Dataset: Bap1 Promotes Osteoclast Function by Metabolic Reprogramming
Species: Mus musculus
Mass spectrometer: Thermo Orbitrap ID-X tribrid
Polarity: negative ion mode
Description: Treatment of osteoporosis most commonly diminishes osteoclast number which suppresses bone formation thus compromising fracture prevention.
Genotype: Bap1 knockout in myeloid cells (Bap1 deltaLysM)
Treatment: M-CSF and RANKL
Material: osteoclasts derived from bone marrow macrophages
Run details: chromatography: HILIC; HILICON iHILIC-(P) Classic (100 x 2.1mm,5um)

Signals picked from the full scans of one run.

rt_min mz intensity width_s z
1.88 145.087 1.6e3 30 -
1.90 152.999 1.7e4 16 -
1.90 94.982 8.1e3 28 -
1.90 191.024 4.1e3 9 -
1.90 137.072 4.0e3 21 -
1.90 146.926 3.3e3 48 -
1.90 152.565 1.9e3 14 -
1.90 412.221 1.8e3 16 -
1.90 114.938 1.6e3 28 -
1.90 141.092 1.4e3 21 -
1.93 96.977 1.6e4 14 -
1.93 151.997 1.5e4 9 -
1.93 152.009 8.4e3 18 -
1.93 79.957 7.6e3 16 -
1.93 152.016 5.1e3 11 -
1.93 157.061 4.1e3 19 -
1.93 205.029 3.9e3 14 -
1.93 151.989 3.4e3 12 -
1.93 152.046 3.3e3 11 -
1.93 574.130 3.2e3 5 -
1.93 223.039 3.0e3 18 -
1.93 171.041 2.6e3 14 -
1.93 195.008 1.7e3 12 -
1.93 136.891 1.5e3 14 -
1.93 189.958 1.4e3 11 -
1.93 127.897 1.3e3 18 -
1.93 84.028 1.2e3 25 -
1.96 229.135 3.1e4 25 1
1.96 173.984 1.9e4 18 -
1.96 251.928 1.6e4 14 -
1.96 184.073 1.5e4 19 -
1.96 326.994 1.4e4 16 -
1.96 253.060 1.4e4 16 1
1.96 162.023 1.3e4 14 -
1.96 117.034 9.1e3 28 -
1.96 504.114 7.8e3 21 1
1.96 151.995 4.8e3 14 -
1.96 226.049 4.5e3 14 -
1.96 175.047 4.5e3 11 -
1.96 429.940 3.9e3 12 1
1.96 363.571 2.6e3 19 -
1.96 152.059 1.9e3 11 -
1.96 118.927 1.9e3 41 -
1.96 428.944 1.9e3 18 -
1.96 434.169 1.5e3 30 -
1.96 277.129 1.4e3 16 -
1.96 87.020 1.4e3 12 -
1.96 310.112 1.4e3 18 -
1.96 227.092 1.3e3 21 -
1.99 447.954 9.0e3 16 1
1.99 235.039 5.4e3 18 -
1.99 503.116 3.1e3 18 -
1.99 217.083 2.6e3 12 -
1.99 195.044 2.6e3 25 -
1.99 342.096 2.4e3 27 -
1.99 152.071 1.8e3 30 -
1.99 507.918 1.5e3 11 -
2.02 111.020 2.4e4 7 -
2.02 135.945 1.7e4 53 -
2.02 350.108 9.8e3 12 -
2.02 504.109 8.6e3 14 1
2.02 137.940 5.9e3 64 -
2.02 155.010 5.7e3 21 -
2.02 161.009 5.5e3 16 -
2.02 429.942 5.4e3 16 -
2.02 201.113 5.0e3 18 -
2.02 503.121 3.9e3 14 -
2.02 191.020 3.7e3 12 -
2.02 151.990 2.6e3 9 -
2.02 363.091 2.4e3 16 -
2.02 241.108 2.3e3 142 -
2.02 174.077 2.1e3 20 -
2.02 156.041 1.6e3 27 -
2.02 363.573 1.6e3 18 -
2.02 265.148 1.4e3 25 -
2.02 167.046 1.2e3 23 -
2.05 91.030 2.5e4 12 -
2.05 325.967 6.4e3 25 -
2.05 167.057 4.4e3 41 -
2.05 131.010 3.0e3 12 -
2.05 170.057 2.7e3 12 -
2.05 151.040 2.7e3 14 -
2.05 292.061 2.5e3 11 -
2.05 133.066 1.8e3 29 -
2.05 842.558 1.4e3 12 -
2.05 257.925 1.4e3 9 -
2.08 143.035 3.2e4 14 1
2.08 325.968 4.8e3 23 -
2.08 99.009 2.8e3 32 -
2.08 115.030 1.2e3 29 -
2.11 140.986 6.4e3 100 -
2.11 128.041 2.4e3 16 -
2.11 126.056 2.0e3 23 -
2.11 184.098 1.4e3 19 -
2.11 586.349 1.3e3 14 -
2.11 80.975 1.2e3 11 -
2.14 116.035 2.3e4 46 1
2.14 303.027 3.1e3 13 -
2.14 141.020 2.6e3 11 -
2.14 153.092 1.2e3 14 -
